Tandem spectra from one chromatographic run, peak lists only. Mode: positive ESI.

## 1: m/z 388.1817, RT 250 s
strong (>30%): 308.225
medium (5-30%): 290.216 309.228
weak (<5%): 351.218 386.264 262.225

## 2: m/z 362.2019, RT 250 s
strong (>30%): 362.203 122.027 360.271 360.181 95.084 117.053
medium (5-30%): 291.200 195.112 352.690 360.228 181.127 346.166 246.172 173.112 314.142 99.083 171.103 158.090 153.132 211.141 343.166 174.148 177.132 216.162 293.186 325.202 223.153 270.159 316.205 192.110 293.215 93.070 201.142 195.175 230.137 239.161

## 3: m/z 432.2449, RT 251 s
strong (>30%): 432.244 293.214
medium (5-30%): 416.249 414.233 311.226 211.134 232.103 430.232 398.238 151.115 275.205 294.215 417.252 193.127
weak (<5%): 430.311 330.179 312.228 173.119 147.119 133.103 368.234 132.013 186.098 139.115 415.239 291.194 413.220 122.026

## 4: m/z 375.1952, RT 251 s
strong (>30%): 275.205 357.177 191.109 375.197 159.117 133.103 358.181 339.174 163.114 209.118 316.166
medium (5-30%): 171.106 193.123 179.146 356.275 86.097 364.184 373.203 121.104 119.085 277.219 207.144 110.073 356.152 224.116 113.063 120.082 230.117 188.081 328.162 125.098 269.150 83.086 189.115 109.066 241.187

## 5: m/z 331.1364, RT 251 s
strong (>30%): 259.112
medium (5-30%): 211.136 315.144 315.168 116.017 144.012 293.217 260.116 139.081 145.017 265.103 179.140 265.194 243.102 129.070 329.152 110.101 162.031 309.088 147.115 251.130 116.103 295.241 329.118 97.068 173.120 140.921 142.928 179.057 204.834 260.091 97.098 160.119 177.171 179.114 276.207

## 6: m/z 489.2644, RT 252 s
strong (>30%): 293.220 489.263 487.257 211.136 371.176 351.189
medium (5-30%): 473.268 294.227 311.223 195.119 487.214 486.251 385.190 449.145 352.196 275.202 465.149 159.112 175.121 455.292 467.155 152.120 333.181 173.120 261.127 336.221 177.041 110.074 165.093 245.140 118.068 179.056 317.168 375.158 215.057 318.208

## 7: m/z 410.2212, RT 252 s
strong (>30%): 330.205
medium (5-30%): 277.225 408.243 331.208 131.086 311.219 293.211 295.223 221.153 149.100 107.087 99.042 195.138 373.259 125.098 399.661 391.177 187.116 188.076 313.168 372.261 123.121 137.181 313.241 349.203 395.191 392.198 237.103 147.114 322.718 304.218 237.158 296.249 300.170 337.683 375.191

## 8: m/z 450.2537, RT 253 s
strong (>30%): 293.214 432.242 211.134 450.255 311.223
medium (5-30%): 433.246 151.113 122.028 139.113 173.119 448.293 193.124 434.251 309.210 448.244 294.214 275.207 291.202 223.133 430.225 396.226 99.082 414.229 145.100 125.094 209.121 175.116 369.195 133.100 159.122 119.083 149.098 155.107 179.106 171.103 95.085

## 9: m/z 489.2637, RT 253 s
strong (>30%): 293.214 489.265 351.188 487.250 211.132 139.113 179.051 357.162
medium (5-30%): 294.218 467.168 333.178 473.281 486.211 375.155 352.228 369.204 370.205 455.261 147.083 471.250 223.131 470.228 452.254 267.196 454.259 229.155 468.244 137.098 261.135 126.024 173.137 486.258 456.266 470.331 159.113 469.332

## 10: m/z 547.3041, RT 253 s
strong (>30%): 547.306
medium (5-30%): 545.299 293.215 545.336 467.278 528.267 130.083 130.053 144.105 205.163 468.316 450.267 309.207 431.305 264.157 239.169 449.263
weak (<5%): 137.065 464.261 544.259 144.085 531.249 311.223 545.191 122.025 237.127 529.332 155.109 85.029 445.246 544.361 145.105 384.224 116.052 469.296 527.240

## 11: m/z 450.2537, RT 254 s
strong (>30%): 448.292 432.244 293.215 450.253 211.137
medium (5-30%): 311.227 433.247 173.120 155.111 448.240 294.218 369.199 139.114 122.030 434.254 291.199 85.029 275.200 193.126 430.226 414.230 295.227 212.141 309.211 351.190 125.097 283.194 227.128 396.216 194.130 415.228
weak (<5%): 241.189 151.113 335.227 368.174 195.137

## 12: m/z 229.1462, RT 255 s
strong (>30%): 229.146
medium (5-30%): 147.118 165.129 175.111 81.070 211.137 193.123 119.086
weak (<5%): 123.119 137.136 133.102 148.120 109.071 83.086 157.103 173.054 165.108 158.104 131.008 161.034 216.104 169.072 77.957 147.150 166.135 158.079 212.139 150.100 93.071 129.074 191.023 124.122 186.956 121.092 175.031 223.066

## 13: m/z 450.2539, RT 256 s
strong (>30%): 448.291 450.250 293.216 211.134 432.243
medium (5-30%): 311.224 173.118 139.113 434.261 291.199 275.200 448.236 283.191 193.124 294.216 335.219 85.030 155.106 351.188 433.252 122.025 135.117 430.228 227.127 309.210 107.086 223.132 137.097 109.103 149.101 167.112 212.137 431.309 414.229 369.199 154.134

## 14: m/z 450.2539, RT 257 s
strong (>30%): 293.212 450.253 448.290 139.113 432.241 211.135 173.119 311.229
medium (5-30%): 155.110 291.200 448.243 335.220 369.200 275.202 125.097 430.222 433.242 431.316 351.186 151.113 121.101 283.192 223.135 193.126 249.191 434.257 122.029 116.071 414.226 432.184 85.028 312.226 165.132 149.100 175.118 177.136

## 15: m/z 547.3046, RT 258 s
strong (>30%): 547.305 545.291
medium (5-30%): 293.210 99.080 122.027 544.272 151.115 311.218 467.277 469.284
weak (<5%): 173.058 527.266 509.356 545.241 85.029 116.072 544.232 86.098 164.037 163.153 530.279 303.142 281.157 385.290 529.267 494.281 155.093 163.113 206.056 337.252 213.121 466.312 377.207 526.317 205.161 310.167

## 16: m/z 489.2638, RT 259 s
strong (>30%): 489.264
medium (5-30%): 293.214 369.198 351.186 471.253 467.163 449.157 386.239 289.124 368.222 370.197 285.129 387.210 162.024 487.241 333.174 211.137 273.101 431.139 352.190
weak (<5%): 486.212 486.274 177.135 473.262 450.165 223.132 173.123 123.118 193.124 294.213 311.225 186.098 275.202 455.254 357.152 465.151

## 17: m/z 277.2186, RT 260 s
strong (>30%): 277.217
medium (5-30%): 109.101 221.153 135.118 163.148 93.072 135.081 81.071 163.113 204.150 107.087 207.139 79.055 231.212 264.788 113.064 177.167
weak (<5%): 112.009 237.070 105.071 121.110 223.123 83.014 142.052 193.127 214.142 233.158 141.130 244.077 111.086 161.134 171.003 84.081 185.134 187.141 191.142

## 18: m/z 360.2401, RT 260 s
strong (>30%): 342.230 324.219 360.242
medium (5-30%): 343.229 358.262 135.118 262.165 209.121 340.199 358.163 358.209 230.117 191.107 305.178 185.140 132.106 207.145 282.204 322.170 123.080 226.142 227.103 341.160 127.076 184.132 344.204 345.197 358.296 227.149 325.215 149.138 208.131 171.100 291.201 159.129 182.159

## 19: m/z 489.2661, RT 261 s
strong (>30%): 489.265 369.199 351.186
medium (5-30%): 293.214 449.151 487.248 285.128 387.203 203.053 370.202 473.270 467.170 471.265 386.236 162.021 273.103 289.123 162.112 333.183 368.224 357.150 352.194 367.177 455.284 217.062 486.270 149.099 186.103
weak (<5%): 182.106 165.130 353.190 309.198 173.119 455.264 130.050 334.176

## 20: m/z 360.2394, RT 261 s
strong (>30%): 342.227 358.257 360.237 184.134 343.239 324.220 230.123 116.109 226.144
medium (5-30%): 95.088 325.223 307.195 262.165 163.117 343.200 163.077 145.101 323.175 191.104 327.218 182.153 135.085 155.092 303.167 230.183 99.081 358.181 200.150 179.108 208.134 123.041 244.155 132.106 125.066 88.038 344.229

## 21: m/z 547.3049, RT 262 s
strong (>30%): 547.304
medium (5-30%): 545.310 311.225 545.232 130.051 237.150 205.158
weak (<5%): 293.209 216.116 448.231 386.219 250.130 325.209 163.153 336.192 205.127 368.203 530.307 247.141 544.322 467.278 528.274 201.034 261.124 219.136 119.089 341.121 543.691 185.132 299.163 530.262 313.177 340.203 151.076 235.166 316.215

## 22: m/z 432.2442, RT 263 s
strong (>30%): 432.243 416.249
medium (5-30%): 430.319 293.214 311.225 414.233 173.120 398.243 232.104 139.116 304.123 417.253 316.161
weak (<5%): 368.232 277.220 430.233 396.225 415.236 155.108 295.228 122.028 275.202 335.221 211.136 309.190 412.215 294.216 240.110 258.157 204.110 81.070 99.082 111.028 125.097 228.109 233.103

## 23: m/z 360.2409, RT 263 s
strong (>30%): 342.229 360.238 324.219 172.134 130.124
medium (5-30%): 343.229 344.218 95.087 154.126 227.131 112.114 190.149 358.250 145.102 282.207 185.110 163.115 325.206 86.096 162.023 174.152 229.109 121.064 166.122 167.107 170.116 223.099 323.181 341.200 111.082 289.176 294.213 239.164 358.209 135.079 211.136

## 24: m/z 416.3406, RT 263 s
strong (>30%): 416.339
medium (5-30%): 277.221 195.101
weak (<5%): 102.091 397.229 317.209 335.221 414.245 414.280 133.100 398.227 414.334 91.053 316.156 244.137 268.184 299.243 326.207 413.752 229.164 111.024 131.085 414.206 154.123 290.214 382.228 261.116 298.244 309.202 366.240 232.132 238.123 319.236 411.937 282.225 318.196

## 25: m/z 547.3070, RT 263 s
strong (>30%): 547.306
medium (5-30%): 545.290 544.284 130.052 544.250 311.221 467.274 223.076 463.313 121.102 294.216 219.087 529.307 163.151 205.161 448.263 144.105 449.280
weak (<5%): 345.212 325.207 414.232 465.298 227.189 432.245 159.094 275.197 293.219 527.270 433.334 528.298 146.029 179.050 85.029 159.119 291.198 175.107

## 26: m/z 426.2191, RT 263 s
strong (>30%): 346.263 424.269 426.219 346.208 311.224 293.214 265.182 145.103 406.273 391.239 389.268 312.224 424.234 389.202
medium (5-30%): 295.229 424.192 173.128 133.103 390.271 411.287 229.114 309.216 167.109 347.192 189.116 197.127 230.131 410.292 137.095 361.210 393.234 263.172 176.144 143.073 213.155 250.157

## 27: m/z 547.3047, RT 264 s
strong (>30%): 547.306 545.292
medium (5-30%): 544.292 544.235 122.029 177.161 293.213 130.053 217.074 529.313 159.088 116.070 147.082 530.283 85.027 133.065 528.274 255.193 333.190 143.086 353.188 168.087 545.210 87.058 113.006 482.749 147.121 467.221 187.150 239.170 261.157 125.093 131.084 169.151 392.261 156.024

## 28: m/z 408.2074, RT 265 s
strong (>30%): 408.208 120.012 196.134 295.208 390.198
medium (5-30%): 168.142 248.169 267.204 309.217 390.238 406.225 147.119 326.144 116.075 135.119 406.258 223.137 149.098 271.191 137.133 249.186 159.113 280.139 296.211 120.087 258.201 221.161 375.213 257.199 173.118 191.181 83.086 270.154 389.240 109.103 163.115

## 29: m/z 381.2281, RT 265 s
strong (>30%): 379.260 315.229 125.097 141.068 361.205 379.140 379.219 93.068 95.047 379.192 121.071 86.097 193.145 189.102 363.258 361.229 193.095 214.091 365.223 99.082 187.145 339.179 363.181 185.036 181.160 303.196 171.102 187.114 153.092 164.014 345.215 354.180 362.224 135.118 175.027 216.109

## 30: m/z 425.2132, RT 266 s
strong (>30%): 423.239 425.210 423.285 293.217
medium (5-30%): 311.222 335.225 171.105 291.128 405.225 145.107 129.075 130.050 294.154 277.218 407.245 116.072 118.068 247.173 346.263 115.045 136.080 275.197 295.223 291.102 93.070 207.145 363.258 83.085 135.081 291.201 165.094 409.221 113.062 373.243 346.191 161.103

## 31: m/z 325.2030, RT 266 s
strong (>30%): 289.183 306.207 109.104 173.126 95.086 271.167 195.127 237.185
medium (5-30%): 309.210 99.083 175.121 143.107 149.098 307.192 143.090 152.110 163.077 133.104 141.079 177.090 290.181 309.167 133.067 110.072 219.156 311.296 113.097 122.106 131.087 81.034 114.097 189.130 243.182 307.229 246.150 303.096

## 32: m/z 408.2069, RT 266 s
strong (>30%): 408.208 196.136 120.012 168.142 309.204 248.166 390.199 295.204 391.184
medium (5-30%): 267.195 253.128 406.221 173.118 253.163 123.078 161.135 99.082 127.114 293.214 269.210 277.224 311.227 391.239 133.105 276.156 371.246 177.131 296.204 223.138 145.104 193.120 291.197 121.098 147.120 221.133 143.084

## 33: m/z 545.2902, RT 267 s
strong (>30%): 545.292
medium (5-30%): 543.330 144.102 130.050 542.270 542.239 526.239 217.074 85.029 237.153 132.106 271.184 311.220 527.320 193.124 528.297 191.112 205.165 291.206 525.260 245.104 187.149 199.108 293.212 229.097 462.301 466.338 185.135 164.038 199.059 267.107 509.257 197.135 223.080 397.134 219.083

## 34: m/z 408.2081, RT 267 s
strong (>30%): 408.205 120.011 371.256 248.169 168.141 309.212 116.068 406.218 185.135
medium (5-30%): 295.208 390.234 161.133 177.129 123.080 249.171 147.118 327.196 353.249 359.206 289.194 217.163 85.063 251.201 326.150 354.248 254.158 389.194 222.115 267.195 370.203 193.125 207.102 130.085 189.130 240.172 275.194

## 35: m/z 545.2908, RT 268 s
strong (>30%): 545.289
medium (5-30%): 193.121 543.323 543.263 211.135 144.102 122.030 542.283 507.274 542.336 291.201 311.220 369.209 293.206 542.248 309.203 359.179 367.195 526.503 79.055 525.293 81.071 367.233 524.300 221.155 528.282 85.028 463.265 509.277 324.174 471.316 348.000
weak (<5%): 165.046 295.236 237.153 507.319

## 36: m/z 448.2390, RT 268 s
strong (>30%): 291.195 369.197 309.206 193.124 293.216 211.134 448.235 446.315 430.225 432.235 177.131 314.201 169.093 307.197 137.097 163.111 160.098 135.084 446.264 351.181 429.249 127.048 139.113 446.223 277.218 194.124 275.213 209.126 292.200 335.219 139.079 157.104 173.124 412.227 414.230 431.223

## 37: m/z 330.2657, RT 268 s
strong (>30%): 293.214 295.229 311.230 311.300 275.196 107.084 313.202 142.125 257.190 330.268 233.193 278.224 215.146 173.115 97.065 320.175 216.112 81.070 189.112 202.105 205.122 275.172 304.123 230.047 328.250
medium (5-30%): 97.036 278.199 125.101 171.142 190.166 251.170 277.205 117.066 139.109 193.108 266.253

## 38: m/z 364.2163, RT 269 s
strong (>30%): 364.215 346.207 207.176 225.187
medium (5-30%): 189.167 137.098 119.087 133.101 83.087 257.161 171.118 362.192 349.199 122.027 232.138 125.098 362.307 79.055 95.086 327.212 151.067 170.077 149.132 165.050 348.212 109.104 165.164 188.159 157.106 189.143 258.161 360.894 84.083 245.228 197.193 177.061

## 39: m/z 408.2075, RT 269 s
strong (>30%): 408.209
medium (5-30%): 390.205 390.232 353.247 267.197 295.200 389.220 406.270 316.158 295.218 123.081 285.194 239.163 167.107 155.111 177.127 196.131 240.189 153.090 257.155 371.257 152.109 235.175 193.120 164.117 191.182 248.164 120.083 121.102 95.086 354.248 189.126 81.069 288.109 138.026 254.157

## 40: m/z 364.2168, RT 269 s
strong (>30%): 364.218 346.210
medium (5-30%): 207.175 225.189 122.029 109.103 257.157 347.203 362.198 97.102 105.074 163.151 133.103 151.116 123.082 187.150 148.123 223.167 149.133 329.182 111.116 241.177 327.223 331.190 189.164 137.095 345.230 165.166 285.181 347.168 96.089 99.043 128.144 152.118
weak (<5%): 76.019 310.207

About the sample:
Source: Mus musculus
Instrument: maXis
Preparation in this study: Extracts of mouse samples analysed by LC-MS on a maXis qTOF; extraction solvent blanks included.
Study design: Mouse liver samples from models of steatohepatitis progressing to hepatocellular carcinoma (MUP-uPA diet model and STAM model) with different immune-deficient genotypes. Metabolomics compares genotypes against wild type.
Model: MUP-uPA
Genotype: Cd8a knockout
Project: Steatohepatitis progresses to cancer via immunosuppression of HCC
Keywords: HCC, NAFLD, NASH
Accession: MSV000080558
